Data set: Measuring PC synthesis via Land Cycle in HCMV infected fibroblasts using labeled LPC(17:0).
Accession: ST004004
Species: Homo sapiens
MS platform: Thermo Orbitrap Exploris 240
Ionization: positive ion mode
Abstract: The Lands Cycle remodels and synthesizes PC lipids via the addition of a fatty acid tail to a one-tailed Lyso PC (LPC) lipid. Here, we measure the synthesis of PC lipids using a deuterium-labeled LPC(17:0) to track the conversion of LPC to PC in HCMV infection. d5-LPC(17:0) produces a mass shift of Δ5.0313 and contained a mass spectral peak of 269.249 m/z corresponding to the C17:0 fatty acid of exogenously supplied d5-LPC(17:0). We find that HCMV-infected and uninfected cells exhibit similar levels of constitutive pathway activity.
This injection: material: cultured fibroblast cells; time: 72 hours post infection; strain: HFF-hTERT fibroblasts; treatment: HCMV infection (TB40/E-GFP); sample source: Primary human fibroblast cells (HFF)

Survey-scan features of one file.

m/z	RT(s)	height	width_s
335.1059	96	1.4e5	19
241.0683	96	1.2e5	15
370.2952	97	3.0e5	20
253.0682	97	3.0e5	21
238.1412	97	1.9e5	18
367.1320	97	1.7e5	27
262.9705	98	1.1e5	28
309.1263	99	1.1e5	14
305.0175	99	3.7e5	27
413.2663	100	3.2e5	25
386.2903	100	2.2e5	21
257.0996	100	1.5e5	20
318.9423	101	1.4e5	30
267.0326	101	1.2e5	16
224.1257	101	1.7e5	16
239.0889	101	1.5e5	21
211.0938	101	1.3e5	19
276.9862	102	1.6e5	26
211.1134	102	1.4e5	20
271.0788	102	1.2e5	32
241.1045	102	2.0e5	17
387.0571	102	1.1e5	20
336.9530	102	1.1e5	26
281.0483	103	1.0e5	19
266.1726	104	5.1e5	15
201.0245	104	9.6e4	21
226.1801	105	5.8e5	20
431.0949	105	2.1e5	21
252.1568	105	1.8e5	16
350.9686	105	1.4e5	30
225.1095	105	1.3e5	16
596.2005	105	1.1e5	15
243.1202	105	1.1e5	18
245.0507	106	4.0e5	25
213.0245	106	3.4e5	24
291.0018	106	2.2e5	25
245.0784	106	1.2e5	16
364.9842	106	1.2e5	30
295.0640	106	1.2e5	12
231.0351	107	8.6e5	28
217.0194	107	5.6e5	27
319.0332	107	4.4e5	26
346.9737	107	1.8e5	28
227.0401	107	1.0e5	24
261.1097	110	1.2e5	11
333.0488	111	2.7e5	28
328.1448	112	7.5e5	20
353.1165	112	1.3e5	26
297.1309	112	1.1e5	15
441.2250	112	1.3e5	13
350.2174	113	1.2e5	6
274.2740	114	5.0e5	4
349.1234	114	3.0e5	24
331.1129	115	4.6e5	31
299.1617	115	2.4e5	6
332.9581	115	2.1e5	28
361.0801	115	1.2e5	18
329.1468	115	1.1e5	11
317.1723	116	9.8e5	6
305.1595	116	5.9e5	21
277.1798	116	5.9e5	6
221.1172	116	5.2e5	6
287.1489	116	2.7e5	13
203.0038	116	2.0e5	24
339.1542	116	1.5e5	5
213.0759	116	1.4e5	14
613.2831	116	1.2e5	11
311.1853	116	1.2e5	9
238.1439	116	1.1e5	4
203.1066	116	9.8e4	8
347.0645	116	2.8e5	28
347.1701	117	1.1e5	11
295.1902	117	1.0e5	16
663.4538	118	1.4e5	15
369.1520	118	4.9e5	14
259.1540	118	2.7e5	22
440.2813	118	2.4e5	9
406.2801	118	1.8e5	9
341.1958	118	1.7e5	13
500.3794	118	1.6e5	26
388.2697	118	1.1e5	13
414.2851	119	2.4e5	12
419.2405	119	2.7e5	23
397.2585	120	1.1e5	9
558.4212	121	2.6e5	30
267.1228	122	1.3e5	9
304.2999	123	2.2e5	16
298.2741	128	1.7e5	35
338.2667	128	1.4e5	23
208.2060	131	3.8e5	41
616.4631	131	3.6e5	26
290.2690	132	3.2e5	38
594.1606	138	3.7e5	28
617.4665	138	1.2e5	25
674.5051	141	2.9e5	28
590.3172	141	2.5e5	45
573.2905	141	2.2e5	41
367.2380	143	2.6e5	20
274.0943	145	1.2e5	50
273.0910	148	5.6e5	58
595.2725	148	1.4e5	50
484.2540	152	1.3e5	23
732.5469	156	1.4e5	28
332.3312	166	1.8e5	47
237.1849	174	1.5e5	31
315.1955	174	5.0e5	32
343.1540	174	2.1e5	24
200.2009	177	1.0e5	40
345.1850	185	2.4e5	37
378.2488	188	1.2e5	27
383.2042	189	9.1e5	30
259.1540	190	3.3e5	30
664.4623	190	1.0e5	33
620.4370	192	1.0e5	30
468.3085	197	1.1e5	49
399.2507	198	2.4e5	29
462.3425	204	1.8e5	5
421.2222	204	1.6e5	32
273.0910	204	2.7e5	51
443.2041	205	1.2e5	39
604.3329	205	9.8e4	31
330.3367	233	2.4e5	54
298.2741	233	1.6e5	34
217.0343	237	1.1e5	23
427.2204	237	1.0e5	23
361.2222	242	5.3e5	24
490.3374	242	3.1e5	3
280.2635	242	2.9e5	35
462.3062	242	1.4e5	10
449.2941	242	1.4e5	5
441.1886	242	1.0e5	21
213.0757	243	1.0e5	21
494.3242	243	2.4e5	43
426.2180	246	5.8e5	23
448.2905	246	5.2e5	6
505.3566	246	3.8e5	5
490.3375	246	2.9e5	3
273.0969	246	2.4e5	23
259.1540	246	1.3e5	23
699.3586	246	1.1e5	25
288.9219	253	1.2e5	120
524.2747	255	1.6e5	18
526.2929	255	2.3e5	27
502.2927	256	3.8e5	25
361.2739	257	1.2e5	16
385.1785	257	1.1e5	22
360.3625	260	1.8e5	18
572.3346	260	1.6e5	18
548.3345	260	1.2e5	18
503.2962	260	1.2e5	21
311.1794	262	2.1e5	19
600.4679	262	9.7e4	14
554.2879	265	1.7e5	18
273.0910	266	5.6e5	18
512.4156	266	1.2e5	14
552.2697	266	1.1e5	19
530.2877	267	3.2e5	18
673.3170	267	2.1e5	13
346.3316	269	8.3e5	20
556.4419	269	1.4e5	13
274.0944	269	1.1e5	17
468.3895	269	9.9e4	11
528.3087	269	2.0e5	19
325.2350	272	9.7e4	13
363.2893	273	1.1e5	13
608.3923	274	2.6e5	14
388.2695	275	5.4e5	8
336.3261	275	2.4e5	13
648.4234	275	2.3e5	18
524.3348	275	1.9e5	13
402.3943	275	1.8e5	14
546.3556	275	1.4e5	15
660.3587	275	1.2e5	8
454.2929	276	1.9e5	14
518.3216	277	2.3e5	16
504.3086	278	3.3e5	14
556.3033	278	1.1e5	14
476.2747	279	9.7e4	14
213.0757	279	5.8e5	11
339.2894	279	2.6e5	14
498.3458	279	1.8e5	15
402.2851	279	1.8e5	8
544.3373	279	1.7e5	16
622.4081	279	1.5e5	30
242.2478	280	9.0e5	15
480.3084	280	7.0e5	16
502.2905	280	4.0e5	15
430.3162	280	2.1e5	8
319.2843	280	2.0e5	10
609.3958	280	1.2e5	13
524.2725	281	1.8e5	15
253.2137	281	1.5e5	10
620.3921	281	1.2e5	10
658.5099	281	9.8e4	9
314.3417	281	1.6e5	13
583.3239	281	1.3e5	12
241.0681	282	1.8e5	13
352.3210	283	1.6e5	11
532.3035	283	1.8e5	12
243.2511	283	1.7e5	13
